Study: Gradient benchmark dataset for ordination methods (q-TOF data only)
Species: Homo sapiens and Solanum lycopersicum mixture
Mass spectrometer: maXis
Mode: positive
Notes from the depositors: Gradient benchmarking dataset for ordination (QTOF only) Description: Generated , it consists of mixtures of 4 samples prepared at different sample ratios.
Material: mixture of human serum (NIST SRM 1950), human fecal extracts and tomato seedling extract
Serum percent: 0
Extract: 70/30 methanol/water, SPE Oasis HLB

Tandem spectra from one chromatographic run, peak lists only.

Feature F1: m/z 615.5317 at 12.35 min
182.050 [100]
335.257 [47]
337.270 [44]
261.222 [38]
163.147 [33]
121.101 [32]
109.099 [32]
159.115 [30]
544.334 [30]
95.085 [29]
597.491 [28]
250.113 [27]
133.100 [22]
107.083 [21]
149.130 [20]
145.099 [20]
194.049 [19]
189.165 [18]
175.143 [18]
612.387 [18]
196.056 [18]
147.121 [17]

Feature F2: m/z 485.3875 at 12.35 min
228.235 [100]
283.265 [58]
284.284 [40]
256.266 [39]
229.234 [35]
311.296 [33]
439.275 [23]

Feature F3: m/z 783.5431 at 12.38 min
184.074 [100]
519.296 [8]
505.277 [6]
185.075 [5]

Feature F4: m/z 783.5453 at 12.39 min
184.073 [100]
505.278 [25]
519.293 [20]
520.302 [9]
506.279 [6]
335.264 [5]
185.076 [4]

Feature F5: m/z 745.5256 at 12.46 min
184.072 [100]
491.260 [59]
262.254 [52]
495.301 [36]
492.265 [12]
355.206 [12]
550.518 [12]
135.117 [11]
250.256 [11]
414.212 [11]
469.289 [11]
272.256 [10]
307.238 [10]
185.076 [9]
324.328 [8]
416.217 [8]
568.536 [7]
493.270 [7]
496.304 [7]
551.547 [7]
137.125 [7]
497.297 [7]

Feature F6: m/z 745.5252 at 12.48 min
491.264 [100]
495.291 [54]
184.074 [50]
492.266 [21]
496.302 [14]
307.229 [10]
550.516 [10]
312.263 [7]
497.302 [6]
469.278 [5]
324.328 [5]
135.118 [5]
493.266 [4]
121.101 [4]
149.131 [4]
185.038 [4]
583.432 [4]
237.218 [3]
262.259 [3]
311.254 [3]
551.519 [3]

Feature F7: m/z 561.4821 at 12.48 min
559.396 [100]
311.261 [53]
135.116 [50]
215.182 [46]
247.132 [45]
233.189 [36]
109.101 [35]
543.443 [34]
303.160 [34]
307.225 [33]
95.085 [21]
149.132 [20]
313.269 [17]
544.448 [16]
123.117 [15]
159.119 [15]
147.118 [13]
93.068 [13]
133.100 [12]
173.131 [12]
161.132 [11]
289.217 [11]

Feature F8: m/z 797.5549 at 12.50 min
795.501 [100]
184.070 [31]
519.294 [21]
538.528 [21]
517.284 [18]
794.539 [12]
736.529 [12]
185.077 [11]
795.411 [11]
633.510 [10]
333.246 [10]
335.264 [9]
437.186 [9]
737.514 [9]
199.144 [9]
250.265 [9]
463.270 [9]
520.304 [8]

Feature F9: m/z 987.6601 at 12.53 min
681.346 [100]
709.379 [68]
825.534 [46]
661.561 [41]
745.484 [40]

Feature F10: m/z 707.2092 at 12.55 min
184.073 [100]
185.076 [22]
595.470 [18]
357.070 [14]
299.068 [10]
596.467 [9]
355.064 [8]
223.061 [8]
705.426 [7]
225.044 [6]
598.509 [6]
109.101 [6]
356.066 [6]
280.233 [5]
85.102 [5]
373.103 [5]
705.541 [5]
297.088 [4]
559.407 [4]
359.027 [4]
239.090 [4]
539.440 [4]

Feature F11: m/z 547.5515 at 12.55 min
210.186 [100]
211.186 [17]
227.207 [10]
494.007 [7]
228.219 [6]
530.495 [4]
97.060 [3]
192.167 [3]
239.237 [3]

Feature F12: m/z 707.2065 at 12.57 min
357.071 [100]
184.073 [80]
361.026 [64]
355.071 [54]
356.074 [52]
223.064 [46]
301.061 [44]
299.060 [40]
225.058 [36]
300.064 [33]
358.068 [31]
285.012 [31]
287.008 [30]
431.089 [29]
224.065 [27]
360.029 [23]
362.032 [22]
359.029 [22]
226.045 [21]
227.043 [18]
373.093 [16]
375.079 [14]

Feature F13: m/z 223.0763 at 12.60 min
209.014 [100]
191.001 [96]
207.032 [75]
192.003 [24]
211.002 [23]
155.975 [21]
118.999 [17]
213.008 [16]
196.976 [14]
208.039 [13]
151.026 [13]
120.957 [13]
210.015 [12]
132.958 [11]
171.010 [11]
164.984 [11]
169.031 [10]
138.961 [10]
134.084 [10]
133.012 [10]
179.930 [9]

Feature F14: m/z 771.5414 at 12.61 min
493.276 [100]
519.295 [70]
494.278 [30]
313.278 [27]
520.295 [27]
184.073 [24]
135.117 [13]
309.240 [12]
613.448 [12]
123.117 [10]
589.488 [8]
277.218 [8]
277.186 [8]
243.086 [7]
614.456 [7]
769.476 [7]
521.302 [6]
471.291 [6]
497.312 [6]
364.316 [5]
203.057 [5]
179.140 [5]

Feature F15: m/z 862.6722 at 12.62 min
264.270 [100]
520.508 [38]
265.273 [21]
521.509 [13]
282.279 [12]
252.267 [7]
502.503 [7]
844.607 [5]
283.284 [4]
341.303 [3]

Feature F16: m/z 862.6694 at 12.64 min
264.269 [100]
520.508 [38]
265.271 [22]
282.279 [14]
521.516 [11]
252.270 [9]
502.499 [9]
503.499 [4]
490.498 [3]
844.609 [3]

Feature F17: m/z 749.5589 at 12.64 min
309.243 [100]
335.258 [57]
310.243 [25]
261.224 [24]
587.465 [22]
217.195 [22]
119.084 [15]
259.205 [15]
135.117 [14]
109.100 [14]
569.456 [13]
336.265 [13]
95.084 [13]
147.119 [11]
235.204 [11]
121.099 [10]
184.076 [10]
627.469 [9]
301.217 [8]
303.234 [8]
133.100 [7]
149.130 [7]

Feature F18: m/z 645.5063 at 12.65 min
333.203 [100]
389.232 [43]
137.057 [40]
277.178 [38]
249.184 [32]
278.186 [19]
313.271 [16]
295.191 [15]
559.391 [14]
390.216 [14]
247.132 [11]
519.407 [10]
334.207 [10]
643.447 [9]
123.120 [9]
232.183 [9]
95.088 [9]
560.402 [9]
231.222 [8]
643.494 [8]
78.017 [8]
389.190 [8]

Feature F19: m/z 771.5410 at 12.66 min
493.277 [100]
519.292 [48]
494.281 [26]
520.296 [12]
491.260 [9]
309.243 [8]
521.303 [6]
495.281 [4]
335.261 [4]
243.084 [4]
492.267 [3]

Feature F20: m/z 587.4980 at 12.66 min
309.243 [100]
335.259 [77]
133.101 [76]
569.456 [75]
261.222 [71]
147.118 [68]
135.116 [65]
495.420 [50]
161.132 [48]
121.101 [46]
159.117 [44]
173.133 [44]
95.085 [44]
109.100 [40]
145.101 [40]
149.132 [40]
570.459 [39]
163.146 [38]
217.196 [38]
259.207 [38]
219.211 [37]
337.276 [36]

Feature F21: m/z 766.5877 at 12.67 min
309.242 [100]
335.258 [100]
337.275 [31]
569.461 [29]
336.263 [25]
310.246 [22]
261.221 [19]
493.275 [19]
307.228 [15]
109.102 [11]
95.084 [10]
587.467 [10]
149.130 [10]
233.187 [9]
570.458 [9]
179.140 [9]
161.133 [9]
184.075 [9]
277.219 [9]
519.289 [8]
135.121 [8]
311.262 [8]

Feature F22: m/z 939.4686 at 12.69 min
771.502 [100]
772.505 [38]
773.510 [21]
771.420 [7]
519.291 [5]
493.281 [4]
491.271 [3]
774.519 [3]

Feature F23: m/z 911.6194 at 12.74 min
655.333 [100]
660.371 [81]
771.521 [81]
656.326 [61]
771.482 [56]
772.491 [50]
347.094 [44]
909.608 [43]

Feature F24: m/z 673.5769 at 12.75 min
355.265 [100]
309.258 [59]
337.256 [40]
356.265 [24]
245.154 [16]
310.261 [14]
215.181 [12]
227.144 [10]
357.278 [10]
319.241 [10]
145.100 [10]
149.132 [9]
163.148 [8]
125.094 [7]
338.256 [7]
199.155 [6]
109.103 [6]
373.276 [6]
255.174 [5]
273.184 [5]
213.162 [5]
246.160 [4]

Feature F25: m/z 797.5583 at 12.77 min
519.294 [100]
520.301 [34]
184.077 [14]
335.257 [8]
521.297 [7]
795.577 [5]
185.041 [5]
794.572 [4]
184.053 [4]
364.324 [4]
127.041 [3]
401.268 [3]
243.087 [3]
497.313 [3]
738.559 [3]

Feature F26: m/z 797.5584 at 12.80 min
519.293 [100]
520.298 [29]
335.258 [8]
521.299 [6]
497.311 [4]

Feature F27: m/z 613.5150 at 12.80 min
335.259 [100]
261.224 [66]
595.474 [64]
337.275 [51]
147.117 [49]
159.119 [48]
173.132 [48]
109.101 [47]
161.131 [45]
259.206 [45]
121.102 [43]
135.117 [42]
95.085 [41]
149.133 [39]
133.100 [36]
145.101 [33]
175.149 [32]
123.116 [29]
333.245 [28]
521.438 [28]
107.085 [28]
539.451 [28]

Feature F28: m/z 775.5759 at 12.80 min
335.259 [100]
336.260 [28]
261.221 [24]
613.480 [21]
135.118 [11]
259.205 [11]
173.134 [9]
121.101 [9]
614.485 [8]
109.099 [8]
149.132 [8]
369.242 [8]
337.270 [8]
479.296 [8]
133.102 [7]
159.117 [7]
123.117 [7]
595.468 [7]
243.213 [7]
161.134 [7]
387.250 [6]
277.213 [6]

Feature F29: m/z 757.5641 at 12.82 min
184.074 [100]
335.258 [54]
261.223 [40]
121.102 [18]
109.101 [16]
369.245 [16]
147.115 [15]
149.131 [15]
145.102 [15]
289.217 [15]
133.100 [15]
135.116 [14]
105.070 [13]
387.253 [13]
119.084 [13]
173.134 [12]
95.085 [12]
161.132 [12]
187.150 [11]
131.085 [10]
629.469 [10]
595.466 [10]

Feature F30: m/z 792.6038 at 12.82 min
335.259 [100]
336.261 [23]
261.222 [21]
519.294 [19]
595.471 [9]
184.076 [8]
337.277 [7]
133.100 [7]
147.118 [6]
121.099 [5]
613.494 [5]
259.207 [4]
173.136 [4]
333.245 [4]
145.103 [4]
149.133 [3]

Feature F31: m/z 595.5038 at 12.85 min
310.314 [100]
327.342 [31]
309.323 [23]
311.306 [21]
312.327 [14]
328.335 [11]
539.451 [10]
283.260 [8]
282.278 [8]
133.102 [7]
121.097 [7]
145.104 [7]
147.115 [7]
123.082 [5]
339.342 [5]
93.069 [5]
109.107 [4]
240.238 [4]
131.084 [4]
338.331 [4]
106.075 [4]

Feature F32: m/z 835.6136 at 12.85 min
335.257 [100]
184.072 [48]
261.222 [28]
336.263 [20]
135.118 [15]
119.085 [11]
613.487 [11]
121.101 [9]
109.099 [9]
123.117 [7]
596.470 [7]
595.472 [7]
262.219 [7]
159.116 [7]
337.270 [7]
145.097 [7]
233.173 [6]
259.207 [6]
243.212 [5]
317.253 [5]
133.103 [5]
185.082 [4]

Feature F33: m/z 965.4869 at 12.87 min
797.518 [100]
798.517 [49]
799.527 [12]
519.293 [10]
797.419 [6]

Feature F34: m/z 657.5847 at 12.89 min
357.281 [100]
358.285 [20]
261.185 [17]
201.164 [17]
149.131 [12]
215.183 [12]
109.101 [12]
249.185 [11]
262.194 [10]
147.118 [10]
121.103 [10]
263.203 [9]
247.175 [9]
243.210 [7]
339.270 [7]
135.114 [7]
265.251 [6]
131.055 [6]
177.130 [6]
275.204 [5]
359.288 [5]
145.101 [5]

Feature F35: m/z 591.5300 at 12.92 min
313.275 [100]
335.258 [56]
261.221 [49]
310.310 [23]
314.274 [16]
257.247 [15]
243.209 [14]
147.116 [12]
336.261 [12]
109.102 [9]
95.083 [9]
573.487 [8]
173.133 [8]
175.151 [8]
239.238 [7]
149.131 [7]
159.114 [7]
135.112 [7]
262.221 [7]
309.325 [6]
327.340 [6]
163.147 [6]

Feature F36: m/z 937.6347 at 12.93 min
659.360 [100]
681.346 [56]
660.362 [35]
775.529 [21]
682.346 [18]
313.275 [16]
776.536 [12]
497.311 [11]
365.108 [8]
347.101 [8]

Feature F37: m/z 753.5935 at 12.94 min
313.274 [100]
335.259 [56]
261.221 [32]
314.277 [23]
336.263 [16]
573.481 [13]
184.075 [10]
109.101 [7]
123.117 [6]
135.115 [6]
243.211 [6]
149.129 [6]
159.116 [6]
262.224 [6]
627.464 [5]
131.083 [5]
95.086 [5]
147.116 [5]
161.133 [5]
591.505 [4]
317.252 [4]
173.134 [4]

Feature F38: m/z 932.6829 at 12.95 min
335.259 [100]
313.275 [89]
261.222 [39]
573.490 [24]
314.277 [22]
336.264 [17]
659.361 [17]
574.492 [16]
262.224 [10]
163.062 [10]
591.489 [8]
239.237 [8]
681.346 [8]
243.212 [6]
575.494 [6]
244.218 [5]
499.450 [5]
317.262 [4]
145.051 [4]
315.276 [4]
85.029 [3]

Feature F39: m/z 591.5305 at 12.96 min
313.275 [100]
335.259 [67]
261.222 [62]
314.278 [20]
336.262 [16]
243.212 [15]
109.101 [13]
135.117 [12]
149.132 [12]
173.134 [11]
573.487 [9]
262.224 [9]
310.310 [9]
95.084 [8]
239.237 [8]
163.149 [8]
317.245 [7]
257.246 [7]
147.116 [6]
121.101 [6]
145.100 [6]
107.086 [6]

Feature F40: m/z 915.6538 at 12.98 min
313.274 [100]
335.258 [85]
314.276 [30]
261.220 [25]
573.489 [21]
336.264 [15]
239.236 [13]
262.225 [8]
243.208 [7]
317.251 [7]
574.501 [6]
303.233 [5]
233.232 [5]
195.129 [5]
257.248 [5]
135.117 [5]
123.119 [5]
497.317 [5]
259.201 [5]
126.141 [4]
347.262 [4]
93.067 [4]

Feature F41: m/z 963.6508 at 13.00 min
683.366 [100]
714.664 [34]
338.280 [32]
684.366 [25]
960.676 [22]
335.258 [21]
368.109 [16]

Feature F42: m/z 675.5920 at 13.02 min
357.279 [100]
358.284 [27]
147.117 [13]
275.203 [10]
339.272 [10]
321.255 [9]
201.164 [9]
189.166 [9]
247.173 [8]
221.156 [8]
177.167 [7]
335.174 [7]
211.148 [7]
215.164 [6]
247.245 [6]
207.138 [6]
359.287 [6]
283.267 [6]
235.173 [6]
191.181 [6]
231.166 [6]
337.269 [6]

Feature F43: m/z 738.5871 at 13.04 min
625.447 [100]
627.469 [59]
629.461 [44]
277.223 [44]
109.103 [38]
91.056 [35]
736.574 [28]
626.461 [24]
721.554 [22]
452.003 [22]
558.484 [21]

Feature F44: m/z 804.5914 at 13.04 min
184.073 [100]
621.487 [33]
146.982 [23]
745.482 [14]
622.488 [10]
599.500 [7]
185.076 [6]
738.541 [5]
746.489 [5]
489.234 [4]
745.421 [3]

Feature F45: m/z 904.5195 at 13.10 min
305.981 [100]
306.986 [15]
146.990 [6]
289.993 [6]
603.271 [5]
737.429 [4]
307.976 [4]
215.184 [4]
331.226 [4]
857.352 [3]
532.070 [3]
735.555 [3]
502.776 [3]

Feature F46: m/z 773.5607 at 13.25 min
496.290 [100]
495.297 [95]
493.279 [85]
613.436 [81]
277.172 [74]
519.283 [63]
184.078 [60]
614.452 [58]
771.481 [47]
313.272 [44]
335.249 [41]
243.083 [40]
249.186 [40]
120.974 [33]
261.221 [32]
771.525 [32]
191.112 [31]
135.114 [31]
107.090 [29]

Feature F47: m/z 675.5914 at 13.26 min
357.279 [100]
358.283 [24]
339.269 [12]
247.169 [12]
247.241 [10]
275.200 [9]
261.184 [9]
215.180 [8]
265.252 [8]
311.271 [8]
135.118 [8]
221.155 [7]
163.149 [6]
161.133 [6]
175.152 [6]
149.132 [6]
359.283 [5]
243.214 [5]
203.179 [5]
193.123 [4]
201.165 [4]
216.184 [4]

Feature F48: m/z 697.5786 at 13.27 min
323.254 [100]
401.266 [85]
695.509 [37]
324.255 [37]
397.275 [31]
149.129 [28]
123.116 [25]
201.165 [24]
319.223 [24]
414.293 [19]
189.131 [19]
694.510 [18]
321.257 [17]
320.226 [17]
298.258 [16]

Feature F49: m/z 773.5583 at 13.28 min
495.293 [100]
519.292 [67]
496.296 [31]
520.294 [22]
521.307 [11]
493.269 [9]
311.255 [9]
519.227 [7]
611.466 [6]
243.084 [6]
312.264 [6]
127.037 [6]
237.218 [5]
184.076 [5]
473.311 [5]
185.044 [4]
613.445 [4]
497.299 [3]
614.453 [3]

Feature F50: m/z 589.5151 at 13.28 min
311.259 [100]
261.221 [94]
335.259 [68]
135.116 [58]
571.471 [55]
572.475 [43]
121.102 [34]
262.226 [26]
109.103 [25]
133.102 [25]
312.259 [23]
243.207 [21]
149.131 [21]
161.133 [20]
147.116 [19]
119.085 [19]
131.085 [19]
309.247 [17]
145.099 [17]
123.117 [16]
237.228 [15]
497.436 [15]

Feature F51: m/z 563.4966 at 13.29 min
313.273 [100]
215.181 [58]
307.230 [49]
233.191 [44]
147.118 [25]
135.117 [24]
314.277 [20]
109.098 [19]
173.131 [19]
119.087 [17]
131.083 [14]
95.084 [14]
205.197 [13]
545.450 [13]
121.102 [12]
308.238 [11]
149.133 [11]
145.106 [10]
313.225 [10]
107.083 [10]
239.242 [9]
133.105 [9]

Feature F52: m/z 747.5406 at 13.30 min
491.261 [100]
497.309 [45]
492.264 [25]
498.312 [14]
307.227 [6]
313.277 [6]
185.042 [4]
499.312 [4]
493.268 [4]
469.275 [3]
475.320 [3]

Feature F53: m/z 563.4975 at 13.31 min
313.273 [100]
307.226 [63]
233.191 [49]
215.180 [48]
135.116 [23]
314.279 [20]
109.101 [17]
149.132 [16]
145.100 [14]
121.099 [14]
205.195 [13]
173.133 [13]
216.180 [11]
308.232 [10]
147.115 [10]
95.084 [9]
234.196 [9]
257.248 [9]
159.117 [9]
123.115 [8]
133.100 [8]
131.087 [7]

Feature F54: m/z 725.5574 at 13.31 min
313.274 [100]
307.227 [86]
233.193 [41]
308.236 [22]
314.279 [21]
215.182 [20]
149.134 [20]
135.115 [14]
173.132 [14]
341.209 [13]
159.115 [11]
545.460 [11]
234.190 [9]
147.117 [9]
109.100 [9]
121.099 [8]
95.084 [7]
175.111 [7]
307.183 [7]
105.068 [7]
179.142 [7]
145.094 [6]

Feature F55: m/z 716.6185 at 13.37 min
416.313 [100]
341.281 [55]
323.273 [43]
342.290 [33]
417.319 [24]
149.133 [18]
324.274 [18]
213.162 [15]
184.072 [15]
203.179 [15]
135.118 [13]
226.145 [12]
291.198 [12]
240.162 [11]
121.099 [11]
603.456 [11]
294.207 [10]
357.278 [10]
359.291 [9]
266.177 [9]
265.255 [9]
175.145 [7]

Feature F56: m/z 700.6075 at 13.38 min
264.269 [100]
282.280 [17]
265.275 [15]
252.267 [12]
119.084 [7]
520.512 [6]
184.074 [5]
504.524 [4]
283.286 [4]
401.274 [4]

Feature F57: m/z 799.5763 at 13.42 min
519.295 [100]
521.309 [96]
522.308 [26]
520.303 [25]
243.084 [11]
797.523 [11]
519.194 [7]
335.260 [7]
337.275 [7]
185.040 [7]
245.230 [6]
521.219 [6]
497.309 [6]
499.317 [5]
637.478 [5]
336.266 [5]
263.237 [5]
184.073 [4]
91.037 [4]
523.313 [4]
95.083 [3]
338.283 [3]

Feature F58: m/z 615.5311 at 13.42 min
337.277 [100]
261.220 [75]
335.259 [64]
147.118 [48]
121.102 [44]
109.102 [42]
597.481 [40]
123.115 [38]
135.117 [37]
161.131 [33]
175.147 [30]
187.150 [27]
145.098 [26]
336.265 [24]
97.101 [23]
523.449 [23]
349.277 [23]
95.087 [23]
173.136 [22]
131.085 [20]
598.489 [20]
189.164 [20]

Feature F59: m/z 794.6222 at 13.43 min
337.275 [100]
335.258 [85]
336.268 [27]
597.487 [18]
261.219 [17]
338.275 [15]
121.103 [12]
184.074 [11]
681.457 [11]
682.460 [9]
159.123 [9]
519.302 [8]
95.087 [8]
615.502 [8]
521.291 [8]
243.215 [7]
149.132 [7]
131.092 [7]
523.442 [6]
176.142 [6]
317.245 [6]
339.290 [6]

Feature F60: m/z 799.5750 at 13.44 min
519.292 [100]
521.308 [97]
522.312 [26]
520.299 [24]
337.274 [10]
335.257 [9]
523.317 [6]
497.308 [4]
243.087 [4]
499.324 [4]
127.039 [4]
263.237 [3]

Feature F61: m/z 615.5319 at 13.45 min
337.273 [100]
597.487 [95]
261.223 [79]
335.260 [71]
149.133 [60]
121.101 [46]
135.117 [45]
109.101 [45]
163.149 [44]
161.131 [42]
259.204 [39]
598.490 [37]
147.116 [35]
95.086 [33]
541.457 [33]
133.100 [33]
107.084 [31]
145.101 [30]
338.279 [28]
105.070 [28]
523.454 [28]
263.238 [28]

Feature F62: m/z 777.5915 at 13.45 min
337.275 [100]
335.260 [85]
261.223 [35]
615.498 [33]
184.073 [29]
336.263 [26]
338.277 [16]
121.099 [16]
616.509 [12]
317.252 [11]
315.237 [11]
107.088 [11]
173.132 [11]
163.149 [11]
303.234 [11]
263.235 [10]
109.103 [10]
123.117 [10]
259.203 [10]
145.101 [10]
301.219 [9]
135.115 [9]

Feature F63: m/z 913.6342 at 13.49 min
657.350 [100]
659.357 [38]
347.099 [31]
743.438 [28]
657.284 [26]
